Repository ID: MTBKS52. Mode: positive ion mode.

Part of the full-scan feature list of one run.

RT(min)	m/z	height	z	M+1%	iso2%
17.39	520.488	9.6e1	-	-	-
17.39	1154.295	1.2e2	-	-	-
17.40	662.654	1.5e2	-	-	-
17.40	522.504	1.2e2	-	-	-
17.40	1154.277	1.1e2	-	-	-
17.41	566.568	2.0e2	-	-	-
17.41	564.544	1.9e2	-	-	-
17.41	554.560	1.6e2	-	-	-
17.41	498.907	1.2e2	-	-	-
17.42	536.520	1.4e2	-	-	-
17.43	226.951	2.5e2	-	-	-
17.43	608.610	2.3e2	-	-	-
17.43	652.670	1.1e2	-	-	-
17.44	582.582	1.6e2	-	-	-
17.44	554.567	1.5e2	-	-	-
17.44	576.546	1.4e2	-	-	-
17.44	771.487	1.3e2	-	-	-
17.44	621.613	1.1e2	-	-	-
17.45	797.527	1.2e3	1	46	-
17.45	618.598	1.8e2	-	-	-
17.45	1152.290	1.6e2	-	-	-
17.45	636.639	1.6e2	-	-	-
17.45	638.654	1.1e2	-	-	-
17.45	674.665	1.1e2	-	-	-
17.46	676.667	1.1e2	-	-	-
17.48	604.584	1.8e2	-	-	-
17.48	646.632	1.7e2	-	-	-
17.48	115.089	1.3e2	-	-	-
17.48	609.611	1.1e2	-	-	-
17.48	144.984	1.1e2	-	-	-
17.49	622.620	2.1e2	-	-	-
17.49	578.571	2.0e2	-	-	-
17.49	618.602	1.6e2	-	-	-
17.49	566.894	1.3e2	-	-	-
17.50	576.552	1.5e2	-	-	-
17.50	616.584	1.3e2	-	-	-
17.50	605.578	9.8e1	-	-	-
17.50	607.581	9.4e1	-	-	-
17.50	634.620	1.8e2	-	-	-
17.50	550.526	1.8e2	-	-	-
17.50	554.560	1.6e2	-	-	-
17.50	562.530	1.4e2	-	-	-
17.50	548.521	1.2e2	-	-	-
17.51	592.582	2.1e2	-	-	-
17.51	265.971	1.1e2	-	-	-
17.52	552.548	2.1e2	-	-	-
17.52	580.586	2.1e2	-	-	-
17.52	610.624	1.4e2	-	-	-
17.52	524.512	1.1e2	-	-	-
17.53	594.590	2.1e2	-	-	-
17.53	582.591	1.5e2	-	-	-
17.53	568.580	1.5e2	-	-	-
17.53	650.655	1.4e2	-	-	-
17.53	588.555	1.4e2	-	-	-
17.54	634.630	2.0e2	-	-	-
17.54	538.527	1.6e2	-	-	-
17.54	498.910	1.3e2	-	-	-
17.55	602.560	1.3e2	-	-	-
17.55	634.887	1.2e2	-	-	-
17.56	550.534	1.6e2	-	-	-
17.56	621.613	1.2e2	-	-	-
17.57	552.556	1.6e2	-	-	-
17.57	644.621	1.1e2	-	-	-
17.58	566.889	1.5e2	-	-	-
17.58	588.546	1.1e2	-	-	-
17.61	1153.290	1.3e2	-	-	-
17.62	467.106	1.9e2	-	-	-
17.62	1151.259	1.2e2	-	-	-
17.63	101.072	1.1e2	-	-	-
17.66	1110.796	2.1e2	-	-	-
17.66	592.580	1.6e2	-	-	-
17.66	618.595	1.2e2	-	-	-
17.67	566.896	3.9e2	-	-	-
17.67	974.825	3.0e2	-	-	-
17.67	1178.775	1.7e2	-	-	-
17.68	226.954	5.1e2	-	-	-
17.68	770.862	4.1e2	-	-	-
17.69	702.871	4.2e2	-	-	-
17.69	838.848	3.7e2	-	-	-
17.69	498.907	3.6e2	-	-	-
17.69	1042.811	2.3e2	-	-	-
17.70	430.918	4.6e2	-	-	-
17.70	634.885	3.8e2	-	-	-
17.70	548.510	1.0e2	-	-	-
17.71	906.837	3.0e2	-	-	-
17.71	616.581	9.8e1	-	-	-
17.72	634.635	1.6e2	-	-	-
17.72	550.533	1.3e2	-	-	-
17.72	362.930	2.3e2	-	-	-
17.72	582.577	1.1e2	-	-	-
17.73	608.611	1.6e2	-	-	-
17.73	524.518	1.2e2	-	-	-
17.73	660.646	1.0e2	-	-	-
17.74	632.626	1.4e2	-	-	-
17.74	618.601	1.3e2	-	-	-
17.75	592.591	1.6e2	-	-	-
17.75	662.659	1.1e2	-	-	-
17.75	658.633	1.0e2	-	-	-
17.76	578.568	1.6e2	-	-	-
17.76	552.551	1.5e2	-	-	-
